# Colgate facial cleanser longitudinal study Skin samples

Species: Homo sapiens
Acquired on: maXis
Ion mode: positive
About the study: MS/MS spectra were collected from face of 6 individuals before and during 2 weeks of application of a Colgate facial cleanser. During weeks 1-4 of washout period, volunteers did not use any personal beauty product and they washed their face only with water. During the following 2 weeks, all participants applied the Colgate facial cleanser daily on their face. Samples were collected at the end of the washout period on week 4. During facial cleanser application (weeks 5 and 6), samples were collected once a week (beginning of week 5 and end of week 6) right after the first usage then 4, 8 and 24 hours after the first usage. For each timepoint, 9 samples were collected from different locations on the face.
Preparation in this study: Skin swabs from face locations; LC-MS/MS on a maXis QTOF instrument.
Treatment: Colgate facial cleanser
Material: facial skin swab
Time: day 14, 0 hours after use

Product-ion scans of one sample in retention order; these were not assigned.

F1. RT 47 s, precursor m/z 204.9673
188.0706 | 100; 189.0767 | 21; 146.0604 | 12; 165.0565 | 5; 135.9485 | 2; 170.0532 | 2; 132.0880 | 2

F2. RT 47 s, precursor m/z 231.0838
231.0826 | 100; 118.0801 | 13; 166.9495 | 12; 202.2106 | 10; 215.1644 | 10

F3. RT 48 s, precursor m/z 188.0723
188.0724 | 100; 181.9541 | 44; 143.1178 | 31; 83.0845 | 22; 144.0795 | 21; 95.0508 | 20; 170.0595 | 19; 129.9453 | 17; 141.0885 | 15; 177.9742 | 11

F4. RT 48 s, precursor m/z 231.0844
231.0836 | 100; 173.0786 | 22; 213.1263 | 14; 86.0974 | 14; 112.0793 | 12; 162.0213 | 12; 189.9648 | 11; 87.0421 | 7

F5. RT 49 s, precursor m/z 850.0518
808.0046 | 100; 850.0471 | 24; 809.0179 | 14; 299.9266 | 10; 675.9670 | 9; 543.9525 | 9; 236.9575 | 8; 319.9308 | 8; 563.9676 | 7; 175.9911 | 7

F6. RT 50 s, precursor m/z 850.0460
808.0001 | 100; 850.0543 | 43; 809.0121 | 15; 675.9736 | 10; 563.9639 | 10; 655.9670 | 8; 391.9482 | 6; 543.9719 | 4; 660.2312 | 4; 229.9291 | 4

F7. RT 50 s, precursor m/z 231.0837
231.0835 | 100; 185.1143 | 15; 152.9519 | 6

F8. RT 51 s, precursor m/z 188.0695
188.0725 | 100; 143.1193 | 25; 181.9490 | 22; 170.0615 | 16; 169.0877 | 10

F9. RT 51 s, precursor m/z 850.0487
808.0073 | 100; 850.0386 | 31; 809.0006 | 16; 675.9805 | 12; 563.9731 | 6; 299.9261 | 5; 656.0033 | 5; 810.0271 | 4; 239.9710 | 4; 243.9389 | 4

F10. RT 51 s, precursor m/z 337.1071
337.1041 | 100; 285.8884 | 18; 331.1933 | 17; 273.2552 | 16; 293.1844 | 13; 255.2991 | 5

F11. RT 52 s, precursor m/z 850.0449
807.9984 | 100; 850.0450 | 51; 675.9714 | 15; 809.0070 | 15; 431.9480 | 11; 543.9517 | 6; 655.9589 | 5; 257.9404 | 5; 236.9591 | 5; 583.9775 | 5

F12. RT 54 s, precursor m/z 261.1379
223.1684 | 100; 221.0823 | 97; 132.1003 | 84; 233.0786 | 84; 170.0602 | 70; 118.0894 | 54; 243.1284 | 29; 85.0612 | 25

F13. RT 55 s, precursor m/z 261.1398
197.1288 | 100; 243.1401 | 87; 244.1090 | 68; 242.1502 | 41; 244.1517 | 18

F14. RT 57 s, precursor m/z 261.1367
243.1347 | 100; 215.1351 | 33; 243.0786 | 29; 176.9489 | 15; 243.0245 | 12; 143.1145 | 11; 242.1663 | 8

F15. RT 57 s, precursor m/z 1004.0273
943.9891 | 100; 944.9985 | 23; 922.0209 | 8; 157.0785 | 7; 411.9439 | 7; 925.9423 | 7; 984.5828 | 7; 945.9747 | 7; 943.8791 | 6; 83.0153 | 6

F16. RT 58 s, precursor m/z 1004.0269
943.9852 | 100; 944.9634 | 15; 237.1513 | 14; 945.0136 | 13; 708.1201 | 13; 209.0772 | 10; 565.9518 | 10; 433.9373 | 10; 873.0112 | 9; 183.0944 | 9

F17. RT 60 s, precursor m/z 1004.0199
943.9897 | 100; 945.0070 | 50; 456.1594 | 12; 510.0187 | 10; 80.9447 | 9; 946.0287 | 9; 843.8815 | 8; 496.0106 | 8; 249.0609 | 8; 639.0513 | 7

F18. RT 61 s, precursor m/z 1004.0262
943.9965 | 100; 944.9988 | 21; 80.9483 | 10; 922.0222 | 8; 553.0125 | 8; 369.0130 | 7; 394.0742 | 6; 248.0899 | 5; 815.7321 | 5; 672.1668 | 4

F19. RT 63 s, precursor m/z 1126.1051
205.0953 | 100; 922.0116 | 81; 188.0718 | 65; 189.0728 | 29; 923.0285 | 24; 206.1049 | 11; 752.1477 | 11; 401.0130 | 9; 207.1035 | 9; 170.0600 | 9

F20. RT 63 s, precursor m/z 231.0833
231.0850 | 100; 188.9246 | 4

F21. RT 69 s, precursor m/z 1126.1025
205.0960 | 100; 188.0702 | 66; 921.9991 | 24; 789.9917 | 9; 203.0720 | 8; 207.1140 | 8; 677.9628 | 7; 923.0479 | 7; 159.0853 | 7; 189.0708 | 6

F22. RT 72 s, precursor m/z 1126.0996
188.0711 | 100; 205.0974 | 99; 922.0096 | 44; 206.1010 | 17; 923.0099 | 10; 209.0892 | 6; 189.0745 | 6; 629.1872 | 6; 1077.9884 | 5; 207.0486 | 5

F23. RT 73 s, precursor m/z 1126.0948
205.0967 | 100; 922.0131 | 47; 188.0715 | 41; 206.1024 | 17; 189.0712 | 11; 923.0101 | 10; 207.0602 | 9; 159.0879 | 6; 789.9689 | 5; 205.0486 | 4

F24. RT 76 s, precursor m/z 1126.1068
205.0944 | 100; 922.0157 | 34; 188.0685 | 28; 206.1046 | 11; 923.0033 | 9; 836.5599 | 4; 923.0737 | 4; 189.0785 | 4; 170.0608 | 4; 183.1027 | 3

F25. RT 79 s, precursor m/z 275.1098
275.1104 | 100; 211.9948 | 25; 110.1009 | 23; 257.2152 | 18; 226.0667 | 16; 219.1728 | 13; 246.1142 | 12; 237.1499 | 11; 239.0257 | 6

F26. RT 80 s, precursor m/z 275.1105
275.1103 | 100; 136.0745 | 21; 232.1021 | 20; 257.2498 | 14; 173.0824 | 14; 233.9855 | 14; 250.8715 | 10; 129.0956 | 4

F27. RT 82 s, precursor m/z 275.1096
275.1107 | 100; 273.1833 | 13

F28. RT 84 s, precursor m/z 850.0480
807.9985 | 100; 850.0422 | 30; 809.0040 | 22; 675.9751 | 10; 563.9647 | 8; 359.9456 | 7; 695.9700 | 6; 391.9460 | 5; 543.9492 | 5; 248.9231 | 5

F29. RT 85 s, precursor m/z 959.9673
959.9583 | 100; 957.9752 | 32; 380.9121 | 18; 301.9207 | 16; 436.8910 | 16; 613.9471 | 13; 503.0980 | 12; 937.4802 | 10; 278.9916 | 10; 577.9406 | 9

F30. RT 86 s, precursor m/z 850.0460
808.0004 | 100; 850.0502 | 40; 809.0001 | 27; 339.9424 | 20; 675.9844 | 20; 543.9632 | 14; 451.9580 | 11; 299.9315 | 8; 695.9873 | 7; 676.9962 | 6

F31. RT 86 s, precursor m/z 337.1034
337.1082 | 100; 168.0652 | 26; 221.0720 | 17; 277.2128 | 14; 331.2096 | 12; 194.0133 | 11; 275.1982 | 10; 311.1933 | 9; 332.8696 | 7

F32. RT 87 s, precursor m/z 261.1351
261.1358 | 100; 132.1008 | 24; 198.1121 | 17; 245.1326 | 6

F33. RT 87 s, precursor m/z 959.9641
959.9637 | 100; 957.9857 | 26; 901.9899 | 22; 309.1662 | 18; 480.4914 | 17; 635.0719 | 13; 902.0306 | 13; 843.9541 | 11; 789.9973 | 10; 350.9581 | 10

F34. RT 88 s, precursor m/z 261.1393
198.1099 | 100; 132.1036 | 88; 199.0671 | 72; 259.0433 | 71; 213.9630 | 61; 243.2281 | 61; 244.1109 | 18

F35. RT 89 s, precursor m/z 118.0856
118.0871 | 100; 99.0806 | 20

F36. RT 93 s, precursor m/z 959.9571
959.9628 | 100; 957.9786 | 36; 340.9837 | 17; 941.4752 | 14; 705.0021 | 13; 872.0079 | 13; 922.0454 | 12; 311.2154 | 12; 683.0286 | 10; 735.4510 | 10

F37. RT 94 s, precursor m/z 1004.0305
943.9941 | 100; 944.9765 | 18; 704.1287 | 12; 411.9404 | 10; 707.0632 | 8; 200.0840 | 7; 675.9526 | 6; 227.0031 | 6; 565.9581 | 5; 80.9470 | 5

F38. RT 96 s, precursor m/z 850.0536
807.9984 | 100; 850.0562 | 47; 675.9732 | 17; 808.9922 | 16; 451.9547 | 9; 319.9406 | 6; 543.9599 | 6; 256.9663 | 6; 523.9424 | 6; 584.9883 | 5

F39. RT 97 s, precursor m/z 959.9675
959.9707 | 100; 957.9996 | 58; 480.4918 | 33; 810.4840 | 21; 532.4708 | 19; 408.0091 | 18; 882.9399 | 18; 345.9675 | 15; 555.2182 | 14; 341.1736 | 14

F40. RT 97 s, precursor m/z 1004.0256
943.9931 | 100; 944.9988 | 24; 872.0322 | 11; 997.9880 | 11; 678.0166 | 11; 715.2183 | 10; 602.6139 | 9; 472.9575 | 8; 521.0801 | 8; 856.5823 | 8

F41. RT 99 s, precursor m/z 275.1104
275.1096 | 100; 247.0130 | 7; 107.0486 | 6; 259.0803 | 5; 215.0221 | 5; 235.0549 | 5; 193.9550 | 4; 229.9885 | 4; 217.0498 | 3

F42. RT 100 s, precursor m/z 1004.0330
943.9771 | 100; 944.9990 | 20; 922.0171 | 14; 945.9711 | 13; 413.9113 | 10; 580.7343 | 10; 948.2288 | 9; 965.1881 | 9; 833.8617 | 7; 377.1113 | 6

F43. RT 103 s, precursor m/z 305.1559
305.1573 | 100; 127.0806 | 29; 211.2051 | 27; 201.0752 | 17; 263.0574 | 13; 264.9893 | 9; 163.1142 | 7; 263.1115 | 6; 303.1848 | 6

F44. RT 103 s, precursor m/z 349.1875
349.1828 | 100; 185.0825 | 24; 183.0128 | 14; 326.1650 | 13; 330.1916 | 13; 122.0792 | 10; 317.2005 | 10; 328.1598 | 8; 305.0539 | 7

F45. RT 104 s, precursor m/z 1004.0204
943.9907 | 100; 945.0153 | 15; 580.7697 | 13; 486.9740 | 12; 84.0842 | 11; 83.0193 | 11; 893.1909 | 10; 445.9224 | 9; 475.0051 | 9; 565.9595 | 9

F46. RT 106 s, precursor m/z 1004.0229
943.9929 | 100; 945.0065 | 16; 84.0813 | 10; 943.9215 | 10; 83.0593 | 9; 572.8950 | 8; 946.0344 | 7; 963.1132 | 7; 508.1758 | 7; 627.8126 | 6

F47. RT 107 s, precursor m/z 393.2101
393.2103 | 100; 371.2287 | 14; 391.2377 | 13; 229.1485 | 13; 192.0554 | 13; 327.1683 | 12; 213.1462 | 11; 368.1904 | 9; 371.8657 | 8; 311.1707 | 6

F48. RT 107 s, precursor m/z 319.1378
319.1354 | 100; 223.1148 | 17; 261.1342 | 15; 227.0977 | 13; 304.1548 | 13; 99.1134 | 13; 262.1385 | 12; 258.2537 | 12; 198.0857 | 11; 315.1738 | 9

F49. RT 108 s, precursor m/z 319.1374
319.1357 | 100; 231.0794 | 20; 182.0551 | 19; 275.1096 | 18; 281.1301 | 17; 209.1552 | 17; 317.1727 | 16; 309.9236 | 15; 251.1082 | 15; 243.0891 | 14

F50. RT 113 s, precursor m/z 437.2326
437.2333 | 100; 418.9413 | 16; 304.0962 | 11; 352.2256 | 9; 393.2238 | 9; 377.2899 | 8; 280.1699 | 6; 291.0981 | 6

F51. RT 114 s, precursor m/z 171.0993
171.0992 | 100; 95.0868 | 12

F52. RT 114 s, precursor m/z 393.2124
393.2081 | 100; 329.1771 | 17; 149.0212 | 16; 237.1498 | 12; 185.0970 | 8; 231.0966 | 8; 150.0277 | 8; 197.1057 | 6; 289.1239 | 6; 317.0980 | 6

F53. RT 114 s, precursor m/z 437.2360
437.2322 | 100; 168.0705 | 12; 113.9807 | 12; 435.1444 | 8; 212.1492 | 8; 435.0926 | 6; 225.9709 | 6; 393.9924 | 5; 239.0787 | 5; 309.3505 | 4

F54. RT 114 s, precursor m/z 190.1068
190.1069 | 100; 144.1015 | 42

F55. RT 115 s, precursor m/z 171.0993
171.1013 | 100; 125.9767 | 11

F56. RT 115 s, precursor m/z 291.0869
291.0886 | 100; 139.0380 | 61; 161.0512 | 37; 123.0488 | 28; 182.0567 | 25; 176.0572 | 21; 251.0928 | 17; 169.0467 | 17; 179.0672 | 16; 95.0524 | 14

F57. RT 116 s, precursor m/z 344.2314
327.1982 | 100; 328.2107 | 19; 164.0833 | 16; 283.1194 | 16; 185.0828 | 15; 89.0596 | 15; 283.1805 | 14; 339.9962 | 13; 171.0977 | 13; 182.0850 | 11

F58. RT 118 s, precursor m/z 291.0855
139.0409 | 100; 291.0856 | 62; 165.0559 | 34; 177.0524 | 29; 127.0453 | 28; 156.0799 | 26; 120.0793 | 24; 132.0630 | 21; 258.1414 | 21; 260.0323 | 21

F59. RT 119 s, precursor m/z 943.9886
943.9915 | 100; 241.0377 | 11; 446.1160 | 8; 769.9907 | 8; 249.9750 | 7; 236.9891 | 7; 763.1884 | 6; 225.9366 | 6; 436.1160 | 6; 291.0872 | 5

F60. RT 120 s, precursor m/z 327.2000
327.2042 | 100; 285.2773 | 41; 283.1776 | 41; 245.2251 | 33; 177.1076 | 27; 133.0861 | 27; 280.1665 | 26; 172.8591 | 23; 167.0304 | 22; 325.2332 | 20

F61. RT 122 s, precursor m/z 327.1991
327.1960 | 100; 280.1620 | 89; 133.0815 | 27; 107.0473 | 26; 177.1113 | 24; 107.0680 | 23; 325.2021 | 23; 282.1709 | 23; 193.1637 | 21; 268.2792 | 21

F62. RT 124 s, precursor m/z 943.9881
943.9889 | 100; 539.0559 | 8; 321.3557 | 8; 291.0770 | 7; 379.0757 | 7; 861.3649 | 7; 542.1360 | 6; 332.2160 | 5; 311.1075 | 5; 177.0424 | 5

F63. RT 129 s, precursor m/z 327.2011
327.2042 | 100; 133.0862 | 29; 265.1264 | 21; 311.1331 | 20; 89.0551 | 13; 280.1637 | 11; 221.1383 | 10; 283.1765 | 10; 285.2732 | 9; 170.0588 | 8

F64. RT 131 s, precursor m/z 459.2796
459.2748 | 100; 177.1118 | 34; 443.2111 | 25; 133.0870 | 23; 103.0352 | 20; 195.0815 | 19; 354.1644 | 18; 171.1125 | 16; 393.2006 | 15; 457.1765 | 14

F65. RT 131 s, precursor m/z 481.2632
481.2657 | 100; 185.0822 | 11; 209.0766 | 7; 311.1190 | 6; 281.1024 | 5; 282.1064 | 5; 317.1175 | 4; 115.0371 | 4; 132.0989 | 4; 259.0837 | 4

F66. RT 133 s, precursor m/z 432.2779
415.2548 | 100; 177.1070 | 28; 89.0588 | 25; 372.2199 | 19; 246.1437 | 19; 139.1135 | 17; 133.0840 | 17; 417.1636 | 16; 267.1715 | 16; 185.0802 | 15

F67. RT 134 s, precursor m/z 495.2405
495.2451 | 100; 185.0781 | 39; 287.1053 | 19; 347.1421 | 19; 437.2379 | 19; 273.0581 | 16; 282.0940 | 16; 311.1234 | 16; 329.1214 | 16; 235.0930 | 15

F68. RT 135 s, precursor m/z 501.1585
501.1631 | 100; 177.1126 | 5; 133.0819 | 5; 105.0719 | 4; 309.1896 | 3; 499.1349 | 3; 454.1933 | 3; 453.1982 | 3; 245.1761 | 3; 133.0625 | 3

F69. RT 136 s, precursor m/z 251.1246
251.1274 | 100; 152.0288 | 17; 207.0133 | 15; 227.9539 | 14; 209.1219 | 12; 217.0991 | 11; 229.0424 | 11; 245.1015 | 11; 165.0890 | 10; 179.1424 | 9

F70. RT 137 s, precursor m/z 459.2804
459.2840 | 100; 177.1120 | 51; 133.0845 | 36; 107.0516 | 20; 208.0253 | 18; 299.0987 | 18; 415.2592 | 18; 438.0984 | 16; 205.0476 | 16; 239.1478 | 14

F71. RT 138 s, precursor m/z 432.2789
415.2551 | 100; 432.2839 | 82; 133.0816 | 14; 416.2702 | 13; 192.1003 | 9; 416.2362 | 9; 102.0537 | 8; 205.0529 | 7; 303.0952 | 7; 419.6856 | 7

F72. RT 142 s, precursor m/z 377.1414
377.1376 | 100; 319.1340 | 22; 166.1316 | 7; 358.1816 | 7; 347.1571 | 6; 375.1568 | 6; 164.9913 | 5; 199.1492 | 5; 361.3394 | 5; 219.0941 | 5

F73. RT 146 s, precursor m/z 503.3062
503.3002 | 100; 177.1128 | 38; 221.1419 | 31; 89.0616 | 16; 283.1699 | 15; 250.0773 | 14; 284.1853 | 14; 371.2149 | 14; 413.1142 | 14; 415.2472 | 13

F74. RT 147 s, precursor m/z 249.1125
204.0797 | 100; 159.0789 | 68; 233.0732 | 53; 174.0723 | 50; 121.0585 | 43; 201.0111 | 38; 245.1088 | 38

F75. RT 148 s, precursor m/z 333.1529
333.1512 | 100; 95.0562 | 26; 122.0857 | 26; 279.0967 | 24; 316.2054 | 24; 141.0916 | 23; 315.1866 | 21; 110.9763 | 20; 231.1038 | 20; 297.1447 | 20

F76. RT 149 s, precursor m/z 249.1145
249.1143 | 100; 206.1045 | 17; 194.0596 | 13; 227.1021 | 12; 175.0801 | 12; 213.1552 | 10; 213.1135 | 9; 107.0503 | 9; 132.0839 | 9; 97.0310 | 8

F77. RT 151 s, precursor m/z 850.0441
808.0071 | 100; 850.0398 | 26; 675.9759 | 16; 809.0068 | 16; 655.9776 | 12; 563.9703 | 11; 175.9857 | 10; 543.9629 | 10; 523.9615 | 9; 487.9711 | 7

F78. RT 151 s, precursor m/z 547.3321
547.3403 | 100; 133.0847 | 64; 89.0575 | 47; 177.1142 | 42; 87.0454 | 35; 309.1966 | 32; 499.1466 | 32; 265.1669 | 28; 354.2301 | 25; 327.1971 | 22

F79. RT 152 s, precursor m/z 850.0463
807.9984 | 100; 850.0530 | 46; 809.0021 | 14; 675.9767 | 10; 543.9615 | 8; 299.9283 | 8; 227.9232 | 6; 676.9840 | 5; 447.9674 | 5; 228.9103 | 5

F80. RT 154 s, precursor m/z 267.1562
249.1110 | 100; 267.1557 | 98; 156.0581 | 12; 249.1400 | 9; 207.1056 | 8; 245.0296 | 8; 250.1244 | 8; 159.0791 | 8; 143.0846 | 8; 226.1432 | 6

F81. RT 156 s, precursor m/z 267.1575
267.1558 | 100; 249.1135 | 52; 204.0813 | 6; 219.0978 | 6; 121.1016 | 5; 120.0831 | 5; 173.0582 | 5; 123.0730 | 5; 167.0705 | 5; 128.0762 | 5

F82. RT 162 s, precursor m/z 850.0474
808.0058 | 100; 850.0497 | 39; 675.9788 | 20; 808.9962 | 19; 605.2221 | 13; 249.1161 | 9; 543.9568 | 9; 676.9777 | 6; 268.1397 | 5; 562.3555 | 5

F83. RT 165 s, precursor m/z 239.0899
239.0869 | 100; 192.1007 | 20; 120.0835 | 12; 163.0740 | 8; 151.0954 | 6; 205.0084 | 6; 210.1402 | 5; 193.0858 | 5; 220.1077 | 5; 224.9559 | 4

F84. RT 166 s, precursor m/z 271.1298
271.1297 | 100; 251.0789 | 32; 233.0746 | 28; 234.0721 | 25; 211.2078 | 18; 218.0956 | 15; 249.1116 | 14; 159.0315 | 12; 206.2085 | 12; 225.0735 | 12

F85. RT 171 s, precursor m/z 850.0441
808.0024 | 100; 850.0433 | 60; 809.0079 | 29; 563.9662 | 15; 675.9758 | 9; 299.9345 | 9; 228.9166 | 7; 236.9509 | 7; 218.1303 | 6; 431.9492 | 6

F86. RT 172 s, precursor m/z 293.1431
293.1457 | 100; 233.0661 | 37; 251.0763 | 29; 189.0394 | 22; 151.0362 | 21; 85.0609 | 20; 291.1246 | 18; 161.0624 | 18; 253.2368 | 17; 163.0341 | 17

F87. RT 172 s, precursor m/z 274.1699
89.0585 | 100; 133.0858 | 68; 177.1086 | 41; 274.1690 | 19; 265.1760 | 17; 253.0077 | 16; 255.1590 | 15; 91.0640 | 15; 131.0696 | 14; 113.0616 | 12

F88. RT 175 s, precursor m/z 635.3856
635.3945 | 100; 221.1363 | 34; 309.1886 | 26; 177.1165 | 22; 133.0827 | 17; 195.1060 | 17; 275.1287 | 15; 138.1317 | 13; 199.0645 | 13; 485.1843 | 13

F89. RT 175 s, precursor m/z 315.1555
315.1555 | 100; 133.0833 | 41; 149.0624 | 35; 89.0582 | 32; 313.2064 | 31; 119.0699 | 25; 293.1448 | 24; 297.1593 | 24; 261.1322 | 23; 178.1172 | 20

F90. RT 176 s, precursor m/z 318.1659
133.0874 | 100; 89.0595 | 62; 151.0930 | 31; 265.1440 | 26; 120.0822 | 21; 225.2251 | 19; 239.1420 | 16; 115.0705 | 16; 209.1115 | 15; 215.0620 | 15

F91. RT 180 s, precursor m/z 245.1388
245.1404 | 100; 227.1302 | 15; 171.0997 | 11; 189.1138 | 9; 190.1239 | 6; 198.1815 | 6; 181.1289 | 6; 97.1014 | 5

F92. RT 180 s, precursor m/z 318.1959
133.0856 | 100; 177.1121 | 53; 89.0592 | 51; 221.1359 | 15; 134.0905 | 15; 318.1945 | 13; 167.0331 | 10; 178.1163 | 9; 265.1652 | 8; 124.0800 | 8

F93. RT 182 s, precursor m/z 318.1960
177.1110 | 100; 133.0873 | 83; 155.0993 | 62; 75.0396 | 33; 302.1736 | 33; 309.1944 | 33; 316.2259 | 32; 87.0487 | 30; 221.1435 | 30; 191.1012 | 30

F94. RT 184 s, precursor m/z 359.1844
359.1801 | 100; 199.1815 | 64; 233.0698 | 53; 189.0465 | 43; 133.0835 | 41; 221.1418 | 34; 89.0588 | 33; 177.1172 | 32; 270.1242 | 24; 183.0722 | 23

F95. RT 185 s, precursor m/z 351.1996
133.0831 | 100; 177.1123 | 35; 89.0604 | 24; 134.0880 | 24; 131.0714 | 23; 221.1392 | 19; 331.1844 | 18; 341.2082 | 18; 283.1657 | 16; 166.0763 | 15

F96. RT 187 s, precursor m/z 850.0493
807.9975 | 100; 850.0495 | 42; 809.0009 | 13; 675.9791 | 10; 319.9392 | 8; 431.9411 | 8; 245.9441 | 7; 228.9054 | 6; 245.0685 | 6; 445.1706 | 6

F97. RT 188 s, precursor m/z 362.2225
177.1142 | 100; 89.0593 | 99; 133.0855 | 95; 221.1364 | 56; 178.1157 | 30; 134.0890 | 22; 173.1131 | 20; 265.1647 | 19; 87.0389 | 16; 327.1988 | 15

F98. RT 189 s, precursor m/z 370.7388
133.0857 | 100; 177.1146 | 44; 211.1694 | 40; 284.1657 | 26; 265.1807 | 25; 89.0593 | 25; 159.1205 | 24; 103.0396 | 23; 235.1165 | 22; 134.0912 | 21

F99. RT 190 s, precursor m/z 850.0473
808.0016 | 100; 675.9736 | 32; 850.0418 | 27; 809.0034 | 16; 359.9358 | 6; 348.9727 | 5; 655.9695 | 5; 847.4393 | 5; 117.0707 | 5; 563.9711 | 5

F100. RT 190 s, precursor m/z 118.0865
118.0847 | 100

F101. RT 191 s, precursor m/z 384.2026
177.1133 | 100; 133.0844 | 79; 89.0590 | 65; 221.1398 | 15; 283.1693 | 11; 165.1056 | 10; 191.0902 | 10; 95.0496 | 10; 199.1217 | 10; 175.0815 | 10

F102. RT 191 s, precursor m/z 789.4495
789.4546 | 100; 787.2939 | 4; 113.0593 | 3; 455.1732 | 3; 296.1972 | 2; 407.2224 | 2; 786.4821 | 2; 379.1718 | 2; 399.2824 | 2; 534.1712 | 2

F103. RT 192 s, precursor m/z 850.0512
808.0024 | 100; 850.0430 | 46; 809.0187 | 16; 675.9775 | 14; 847.4526 | 14; 317.9392 | 14; 848.4471 | 11; 655.9755 | 11; 227.1634 | 11; 391.9368 | 10

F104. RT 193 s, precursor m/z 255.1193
237.2144 | 100; 219.2095 | 78; 157.1198 | 43; 124.1159 | 42; 129.0932 | 40; 108.0960 | 40; 167.1485 | 39; 143.1086 | 38; 125.0947 | 34; 137.1417 | 33

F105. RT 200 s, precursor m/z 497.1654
151.0379 | 100; 185.0850 | 65; 313.0890 | 64; 169.0490 | 33; 495.2693 | 19; 314.0975 | 18; 133.0823 | 16; 129.1036 | 15; 113.0611 | 14; 296.0764 | 14

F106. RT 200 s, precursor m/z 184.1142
161.0972 | 100; 184.1166 | 56; 161.9729 | 36; 95.0836 | 27; 162.1075 | 27; 85.0601 | 26; 111.9709 | 25; 165.0884 | 22; 177.9803 | 22; 97.9606 | 17

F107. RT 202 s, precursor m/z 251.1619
251.1611 | 100; 136.0769 | 12; 209.1536 | 12; 173.0892 | 11; 233.1339 | 11; 248.1433 | 9; 233.1539 | 8; 175.1055 | 8

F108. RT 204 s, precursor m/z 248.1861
163.1101 | 100; 104.0702 | 93; 149.0979 | 61

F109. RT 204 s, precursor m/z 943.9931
943.9885 | 100; 189.0933 | 17; 737.4250 | 16; 185.1327 | 15; 152.0784 | 14; 177.0970 | 14; 209.0893 | 14; 681.4059 | 13; 235.1186 | 13; 191.0705 | 12

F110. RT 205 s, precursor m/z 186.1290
163.1210 | 100; 164.1255 | 85; 169.1218 | 75; 127.0753 | 53

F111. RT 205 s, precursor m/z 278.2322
278.2328 | 100; 230.2067 | 10; 187.1934 | 8; 233.1260 | 7; 237.0903 | 6; 186.1946 | 6; 232.1670 | 6; 149.0176 | 5; 195.0825 | 5; 219.2116 | 5

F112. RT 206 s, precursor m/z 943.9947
944.0055 | 100; 189.1164 | 27; 232.1407 | 24; 317.1033 | 22; 185.1189 | 21; 305.1370 | 21; 336.1767 | 20; 380.2197 | 20; 585.4021 | 19; 335.1833 | 19

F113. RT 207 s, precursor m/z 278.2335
278.2310 | 100; 186.1884 | 11; 243.1600 | 7; 230.2125 | 7; 261.2199 | 6; 231.2193 | 5; 159.0736 | 5; 141.0908 | 4; 166.1073 | 4; 205.1016 | 4

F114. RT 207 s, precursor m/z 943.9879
943.9945 | 100; 583.2600 | 23; 236.1361 | 20; 233.1607 | 19; 467.2662 | 19; 502.2943 | 18; 209.1284 | 18; 201.1284 | 18; 311.1325 | 18; 357.1988 | 16

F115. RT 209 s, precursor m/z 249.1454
249.1483 | 100; 237.1050 | 28; 233.2131 | 25; 195.1073 | 19; 159.0922 | 15

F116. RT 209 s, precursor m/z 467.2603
467.2648 | 100; 409.2229 | 36; 465.2209 | 22; 465.2825 | 15; 229.1510 | 14; 182.0664 | 12; 209.0777 | 12; 279.1546 | 11; 335.2225 | 10; 453.2419 | 10

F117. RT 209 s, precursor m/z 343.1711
343.1725 | 100; 181.0515 | 14; 324.1889 | 8; 199.0581 | 7; 115.0506 | 7; 202.1843 | 6; 225.1302 | 6; 319.0345 | 6; 325.1127 | 6; 261.2183 | 6

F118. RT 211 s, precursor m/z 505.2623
505.2586 | 100; 209.0829 | 32; 133.0848 | 32; 122.0880 | 21; 226.1557 | 21; 117.0904 | 20; 181.0412 | 17; 503.2283 | 16; 191.0849 | 16; 467.2640 | 15
